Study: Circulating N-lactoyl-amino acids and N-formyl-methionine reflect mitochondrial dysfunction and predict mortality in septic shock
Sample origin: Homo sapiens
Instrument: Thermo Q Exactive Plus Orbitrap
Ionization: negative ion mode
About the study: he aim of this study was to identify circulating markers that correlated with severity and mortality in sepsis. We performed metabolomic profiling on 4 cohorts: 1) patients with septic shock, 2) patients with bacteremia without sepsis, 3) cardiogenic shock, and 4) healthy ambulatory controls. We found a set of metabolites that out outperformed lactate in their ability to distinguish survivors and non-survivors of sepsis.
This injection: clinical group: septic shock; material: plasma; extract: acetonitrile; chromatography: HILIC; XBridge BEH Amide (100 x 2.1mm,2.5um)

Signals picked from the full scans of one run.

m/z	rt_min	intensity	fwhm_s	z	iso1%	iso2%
325.081	3.93	4.0e5	9	-	-	-
197.808	3.93	3.9e5	17	-	-	-
261.088	3.93	3.8e5	11	1	16	-
195.811	3.93	3.2e5	15	-	-	-
124.002	3.93	3.0e5	17	-	-	-
233.103	3.93	9.4e4	6	-	-	-
167.837	3.93	8.8e4	14	-	-	-
189.041	3.93	8.5e4	11	-	-	-
235.073	3.93	6.7e4	5	-	-	-
195.087	3.93	5.9e4	5	-	-	-
184.061	3.95	1.9e5	5	-	-	-
99.009	3.95	1.7e5	19	-	-	-
327.078	3.95	1.6e5	6	-	-	-
583.229	3.95	1.4e5	6	-	-	-
265.121	3.95	1.2e5	5	-	-	-
566.333	3.95	8.1e4	8	-	-	-
321.064	3.95	7.9e4	8	-	-	-
170.057	3.95	5.5e4	6	-	-	-
258.921	3.95	4.1e4	8	-	-	-
243.028	3.95	3.9e4	5	-	-	-
160.061	3.97	7.0e5	5	-	-	-
142.020	3.97	2.4e5	16	1	19	-
83.050	3.97	2.1e5	5	-	-	-
172.098	3.97	1.7e5	6	-	-	-
236.056	3.97	1.6e5	8	-	-	-
140.913	3.97	1.2e5	11	-	-	-
127.001	3.97	9.2e4	12	-	-	-
142.910	3.97	8.6e4	9	-	-	-
271.155	3.97	7.4e4	7	-	-	-
330.138	3.97	6.8e4	8	-	-	-
136.077	3.97	4.8e4	6	-	-	-
186.978	3.97	4.2e4	5	-	-	-
232.976	3.99	2.2e5	6	-	-	-
143.035	3.99	2.2e5	6	-	-	-
551.250	3.99	2.1e5	5	-	-	-
326.088	3.99	1.2e5	5	-	-	-
323.161	3.99	9.2e4	5	-	-	-
74.962	3.99	7.1e4	6	-	-	-
132.921	3.99	6.1e4	5	-	-	-
257.819	3.99	4.8e4	5	-	-	-
90.010	3.99	4.7e4	10	-	-	-
131.071	4.01	7.6e5	6	-	-	-
613.906	4.01	3.4e5	6	1	16	33
223.039	4.01	8.6e4	5	-	-	-
172.958	4.01	4.3e4	5	-	-	-
187.072	4.03	3.7e5	6	-	-	-
119.947	4.03	1.9e5	19	-	-	-
230.997	4.03	1.4e5	5	-	-	-
685.927	4.03	1.4e5	7	-	-	-
378.956	4.03	1.2e5	5	-	-	-
276.050	4.03	1.1e5	5	-	-	-
109.041	4.03	9.3e4	17	-	-	-
121.944	4.03	8.1e4	11	-	-	-
185.022	4.03	5.8e4	9	-	-	-
539.250	4.05	1.2e6	6	1	30	-
227.104	4.05	1.2e6	5	-	-	-
240.074	4.05	7.0e5	6	-	-	-
239.059	4.05	5.8e5	5	-	-	-
116.050	4.05	4.7e5	6	-	-	-
285.086	4.05	4.4e5	7	-	-	-
319.000	4.05	3.3e5	6	-	-	-
443.156	4.05	2.9e5	7	-	-	-
182.032	4.05	2.5e5	11	-	-	-
320.997	4.05	2.4e5	6	-	-	-
204.080	4.05	1.8e5	6	-	-	-
241.056	4.05	1.8e5	5	-	-	-
215.068	4.05	1.5e5	12	-	-	-
263.081	4.05	1.4e5	7	-	-	-
376.958	4.05	1.3e5	5	-	-	-
597.209	4.05	1.2e5	5	-	-	-
282.989	4.05	1.2e5	5	-	-	-
228.132	4.05	9.3e4	9	-	-	-
231.077	4.05	8.3e4	5	-	-	-
153.030	4.05	7.3e4	5	-	-	-
146.966	4.05	4.1e4	5	-	-	-
315.042	4.07	4.1e5	11	-	-	-
429.154	4.07	3.7e5	5	-	-	-
277.015	4.07	3.1e5	7	-	-	-
487.113	4.07	2.9e5	6	-	-	-
407.172	4.07	2.8e5	6	-	-	-
303.011	4.07	2.8e5	5	-	-	-
271.626	4.07	2.5e5	7	-	-	-
255.085	4.07	2.5e5	5	-	-	-
308.078	4.07	2.5e5	5	-	-	-
147.030	4.09	8.2e5	8	-	-	-
257.035	4.09	8.0e5	6	-	-	-
137.024	4.09	5.3e5	7	-	-	-
288.986	4.09	5.0e5	13	-	-	-
367.151	4.09	5.0e5	6	-	-	-
270.975	4.09	4.0e5	10	-	-	-
274.003	4.09	3.4e5	5	-	-	-
335.115	4.09	2.7e5	6	-	-	-
158.003	4.09	2.2e5	13	-	-	-
280.084	4.09	2.1e5	7	-	-	-
235.045	4.09	2.0e5	10	-	-	-
287.990	4.09	1.6e5	8	-	-	-
148.991	4.09	1.6e5	11	-	-	-
339.056	4.09	1.5e5	7	-	-	-
360.077	4.11	1.2e6	7	-	-	-
263.092	4.11	1.2e6	6	-	-	-
71.014	4.11	8.9e5	7	-	-	-
171.027	4.11	8.3e5	12	-	-	-
428.157	4.11	7.0e5	6	-	-	-
174.037	4.11	5.3e5	12	-	-	-
118.030	4.11	4.2e5	5	-	-	-
277.074	4.11	3.8e5	7	-	-	-
359.081	4.11	3.7e5	6	-	-	-
424.151	4.11	3.5e5	6	-	-	-
291.996	4.11	3.3e5	10	-	-	-
593.334	4.11	2.8e5	8	-	-	-
88.568	4.11	2.7e5	9	-	-	-
390.144	4.11	2.6e5	6	-	-	-
72.009	4.11	2.1e5	10	-	-	-
279.089	4.11	1.9e5	6	-	-	-
276.085	4.11	1.6e5	8	-	-	-
209.067	4.11	1.3e5	14	-	-	-
399.113	4.11	1.2e5	7	-	-	-
115.020	4.13	1.2e6	8	-	-	-
196.047	4.13	1.0e6	6	-	-	-
185.076	4.13	7.5e5	6	-	-	-
93.039	4.13	6.6e5	6	-	-	-
356.070	4.13	6.1e5	7	-	-	-
89.484	4.13	6.0e5	5	-	-	-
227.032	4.13	5.6e5	5	-	-	-
207.058	4.13	5.4e5	8	-	-	-
222.030	4.13	5.3e5	8	-	-	-
74.024	4.13	4.9e5	7	-	-	-
146.061	4.13	4.5e5	6	-	-	-
246.075	4.13	4.5e5	9	-	-	-
114.024	4.13	4.1e5	6	-	-	-
91.555	4.13	4.0e5	5	-	-	-
265.036	4.13	3.7e5	6	-	-	-
144.045	4.13	3.1e5	10	-	-	-
224.027	4.13	2.1e5	6	-	-	-
79.990	4.13	1.4e5	6	-	-	-
195.066	4.13	1.3e5	7	-	-	-
89.034	4.15	1.1e6	10	-	-	-
89.029	4.15	8.6e5	5	-	-	-
267.108	4.15	7.8e5	5	-	-	-
103.036	4.15	7.6e5	3	-	-	-
118.030	4.15	7.5e5	5	-	-	-
196.082	4.15	6.8e5	3	-	-	-
683.910	4.15	6.6e5	6	-	-	-
627.375	4.15	6.2e5	8	1	31	-
723.883	4.15	5.7e5	7	-	-	-
781.812	4.15	4.5e5	7	-	-	-
328.151	4.15	3.3e5	7	-	-	-
746.906	4.15	3.3e5	6	-	-	-
527.286	4.15	2.9e5	9	-	-	-
103.027	4.15	2.6e5	3	-	-	-
591.319	4.15	2.5e5	6	-	-	-
685.910	4.15	1.6e5	5	-	-	-
164.001	4.15	1.4e5	9	-	-	-
102.064	4.15	1.3e5	26	-	-	-
133.031	4.15	1.1e5	9	-	-	-
164.143	4.15	1.1e5	8	-	-	-
89.053	4.17	1.2e6	8	-	-	-
214.077	4.17	1.2e6	3	-	-	-
88.997	4.17	1.1e6	7	-	-	-
103.076	4.17	7.6e5	3	-	-	-
117.056	4.17	7.4e5	7	-	-	-
92.006	4.17	7.1e5	7	-	-	-
215.054	4.17	7.0e5	6	-	-	-
185.043	4.17	6.8e5	8	-	-	-
217.080	4.17	5.2e5	3	-	-	-
218.064	4.17	5.1e5	5	-	-	-
103.045	4.17	4.5e5	5	-	-	-
103.028	4.17	3.5e5	3	-	-	-
229.069	4.17	3.4e5	3	-	-	-
207.087	4.17	3.4e5	5	-	-	-
160.040	4.17	3.0e5	7	-	-	-
190.091	4.17	1.7e5	10	-	-	-
107.051	4.17	1.3e5	3	-	-	-
117.034	4.17	1.2e5	9	-	-	-
89.052	4.19	9.2e5	10	-	-	-
92.064	4.19	5.7e5	9	-	-	-
280.070	4.19	5.6e5	5	-	-	-
103.074	4.19	4.3e5	8	-	-	-
244.094	4.19	3.8e5	3	-	-	-
116.972	4.19	2.0e5	57	-	-	-
146.983	4.19	1.7e5	9	-	-	-
331.033	4.19	1.3e5	5	-	-	-
84.009	4.19	1.1e5	15	-	-	-
256.236	4.19	9.0e4	8	-	-	-
156.012	4.19	7.9e4	51	-	-	-
229.144	4.21	4.9e5	10	-	-	-
427.218	4.21	4.2e5	5	-	-	-
221.006	4.21	2.4e5	6	-	-	-
154.062	4.21	1.9e5	5	-	-	-
294.156	4.21	1.5e5	6	-	-	-
95.025	4.21	1.4e5	49	-	-	-
129.019	4.23	9.6e5	7	-	-	-
383.192	4.23	8.4e5	5	1	23	-
116.072	4.23	7.2e5	7	-	-	-
261.088	4.23	4.0e5	8	-	-	-
99.009	4.23	2.5e5	7	-	-	-
159.077	4.23	2.3e5	5	-	-	-
167.013	4.23	2.0e5	5	-	-	-
173.057	4.23	9.4e4	7	-	-	-
127.015	4.23	8.4e4	51	-	-	-
